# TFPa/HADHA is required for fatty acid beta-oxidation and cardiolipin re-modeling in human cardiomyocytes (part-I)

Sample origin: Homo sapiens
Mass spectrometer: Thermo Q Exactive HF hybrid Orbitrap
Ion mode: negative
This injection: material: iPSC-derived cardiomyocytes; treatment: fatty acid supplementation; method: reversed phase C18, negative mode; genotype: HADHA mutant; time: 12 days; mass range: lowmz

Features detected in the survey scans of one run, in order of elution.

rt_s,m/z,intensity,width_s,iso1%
610,158.9382,1.6e5,7,-
611,112.9844,1.5e6,7,-
611,215.8978,1.5e5,21,-
611,934.7310,1.4e5,7,-
612,212.9264,2.0e5,4,-
612,143.0201,1.6e5,21,-
612,185.0815,1.6e5,4,-
612,211.2305,1.4e5,4,-
612,269.2125,1.5e5,8,-
612,212.0969,1.5e5,6,-
613,941.7389,5.2e5,7,61
613,915.7235,2.8e5,5,81
613,119.0239,2.3e5,79,-
613,967.7538,2.1e5,6,95
613,303.2331,2.0e5,8,-
613,391.2589,1.9e5,66,-
613,178.0614,1.6e5,12,-
613,453.2346,1.5e5,7,-
613,407.2837,1.5e5,7,-
613,437.2396,1.4e5,4,-
613,351.2523,2.0e5,4,-
613,311.2957,1.5e5,11,-
613,391.1494,1.4e5,6,-
613,273.1347,1.4e5,8,-
614,202.9869,1.2e6,194,-
614,245.0683,2.6e5,26,-
614,277.0282,2.1e5,45,-
614,116.9273,7.1e5,11,-
614,141.0522,5.6e5,15,-
614,951.7683,1.9e5,4,51
615,114.9351,2.1e5,3,-
615,391.3189,1.8e5,6,-
615,186.0389,1.4e5,5,-
616,119.9458,1.2e6,8,-
616,139.0060,6.8e5,20,-
616,157.9698,2.3e5,6,-
616,159.9854,2.2e5,6,-
616,316.9849,1.9e5,4,-
616,994.7739,1.9e5,3,66
616,298.1301,4.6e5,92,-
616,394.2882,2.7e5,6,-
616,199.1700,1.7e5,5,-
616,203.0228,1.6e5,10,-
616,128.0342,1.5e5,4,-
616,892.6827,2.5e5,25,-
616,391.3120,1.4e5,5,-
617,164.0457,2.9e5,73,-
617,212.0557,2.9e5,11,-
617,778.5965,1.6e5,2,-
618,857.7410,1.5e5,5,37
618,215.9002,1.3e5,5,-
619,122.0348,2.0e5,16,-
619,358.9951,2.7e5,16,-
619,391.1978,1.5e5,16,-
620,317.1607,1.6e5,13,-
620,891.7246,1.6e5,5,79
620,172.9572,1.5e5,6,-
620,248.9605,2.2e5,6,-
620,114.9351,2.0e5,6,-
620,330.9638,1.9e5,14,-
620,379.1976,1.7e5,14,-
620,918.7432,1.5e5,4,-
621,323.2205,2.0e5,3,-
621,337.2365,2.0e5,12,-
621,208.3512,1.6e5,19,-
621,927.7674,1.4e5,2,69
621,246.0614,1.3e5,6,-
622,917.7389,2.2e5,9,-
623,148.0506,1.6e5,4,-
623,212.1303,8.3e5,13,-
623,188.9710,6.8e5,127,-
623,210.0592,2.3e5,95,-
623,253.2173,1.8e5,29,-
623,129.9747,4.3e5,42,-
623,993.7706,2.6e5,7,77
623,705.5543,1.6e5,6,-
625,212.0154,7.3e5,4,-
625,508.3757,1.8e5,4,-
625,121.9429,3.1e5,11,-
625,220.9599,2.6e5,131,-
625,211.2276,2.1e5,8,-
625,212.9266,2.0e5,6,-
626,114.9351,2.1e5,6,-
626,145.0504,1.6e5,8,-
627,212.0193,8.0e5,5,-
628,243.9531,4.3e5,5,-
628,144.0268,2.5e5,12,-
628,934.7305,1.7e5,19,-
629,118.9684,1.6e5,7,-
629,215.8997,1.4e5,4,-
629,345.1372,1.4e5,4,-
629,391.4302,1.4e5,18,-
630,212.1285,6.4e5,4,15
630,317.1606,1.3e5,3,-
630,139.0060,8.2e5,19,-
630,141.0522,6.7e5,7,-
630,187.0091,3.5e5,169,-
630,101.9797,1.8e5,2,-
630,403.3068,1.8e5,7,-
630,351.2519,1.7e5,4,-
630,469.2659,1.3e5,3,-
630,893.6820,1.3e5,3,-
631,358.9950,3.3e5,4,-
631,102.9556,2.4e5,17,-
631,339.2000,2.4e5,5,-
631,933.7276,2.3e5,21,-
631,157.9698,2.1e5,5,-
631,777.5939,1.9e5,6,-
631,379.1975,1.6e5,4,-
631,620.4646,1.6e5,2,-
631,578.4176,1.6e5,8,-
631,391.3119,1.5e5,3,-
631,473.2823,1.4e5,2,-
632,969.7693,4.2e5,5,81
632,944.7575,3.6e5,5,60
632,391.3189,2.0e5,5,-
632,980.8027,1.7e5,2,-
632,323.2204,1.7e5,3,-
632,979.7990,1.6e5,3,-
632,416.2841,1.5e5,8,-
632,212.0206,6.4e5,3,-
633,114.9351,1.9e5,5,-
634,143.0201,1.7e5,4,-
634,140.9851,1.5e5,3,-
635,332.2707,1.6e5,4,-
635,212.1340,6.8e5,4,-
635,211.2288,1.9e5,5,-
636,212.0553,2.1e5,4,-
636,317.1606,1.9e5,2,-
636,146.0237,1.5e5,10,-
636,119.9458,7.9e5,7,-
636,243.9531,4.8e5,4,-
636,116.9197,2.4e5,4,-
636,303.2329,2.3e5,3,-
636,159.9854,1.5e5,5,-
636,129.0546,1.3e5,7,-
636,996.7895,1.3e5,5,-
637,141.0522,4.7e5,4,-
637,493.3594,1.5e5,2,-
637,218.0061,1.6e5,4,-
637,114.9351,2.2e5,4,-
637,115.0753,1.7e5,5,-
637,208.3526,1.6e5,6,-
637,215.8972,1.6e5,9,-
637,311.2958,1.6e5,7,-
638,212.0217,4.5e5,6,-
638,212.0934,2.9e5,3,-
638,212.0591,4.2e5,72,-
638,777.5937,1.9e5,4,-
638,212.1002,1.3e5,5,-
639,943.7538,4.3e5,5,76
639,891.6805,3.5e5,6,-
639,995.7859,1.7e5,6,-
639,953.7831,2.4e5,3,65
639,437.2394,1.5e5,6,-
640,114.9351,2.2e5,4,-
640,212.1310,8.1e5,13,-
641,212.0157,6.2e5,4,-
641,255.0727,3.5e5,7,-
641,351.2520,3.1e5,8,-
641,365.2675,2.7e5,15,-
641,903.7676,2.7e5,4,74
641,231.0523,2.5e5,6,-
641,317.1606,2.2e5,10,-
641,186.0389,2.2e5,7,-
641,349.2359,2.0e5,5,-
641,256.0830,1.8e5,15,-
641,185.0814,1.7e5,13,-
641,407.1921,1.6e5,7,-
641,345.1377,1.5e5,6,-
641,469.2657,1.5e5,5,-
642,894.7421,1.7e5,4,67
642,140.9848,1.6e5,7,-
642,148.0506,1.4e5,11,-
642,917.7838,1.4e5,2,-
642,226.0541,1.4e5,4,-
642,558.3295,1.3e5,4,-
642,212.0549,2.0e5,5,-
642,142.9951,1.7e5,3,-
643,276.9918,9.9e5,12,-
643,141.0522,7.6e5,6,-
643,323.2206,4.5e5,6,-
643,245.0687,4.3e5,8,-
643,337.2363,4.3e5,7,-
643,929.7830,4.2e5,5,50
643,270.9750,3.6e5,15,-
643,333.1556,3.2e5,9,-
643,172.9571,2.9e5,7,-
643,246.0613,2.4e5,5,-
643,166.9829,2.2e5,8,-
643,241.1080,2.1e5,15,-
643,232.0450,2.1e5,6,-
643,395.1923,1.9e5,7,-
643,391.3189,1.8e5,4,-
643,1031.8310,1.6e5,4,-
643,347.1712,1.5e5,6,-
643,363.2026,1.5e5,8,-
643,449.2396,1.5e5,4,-
643,187.0969,1.4e5,6,-
643,373.0106,1.4e5,7,-
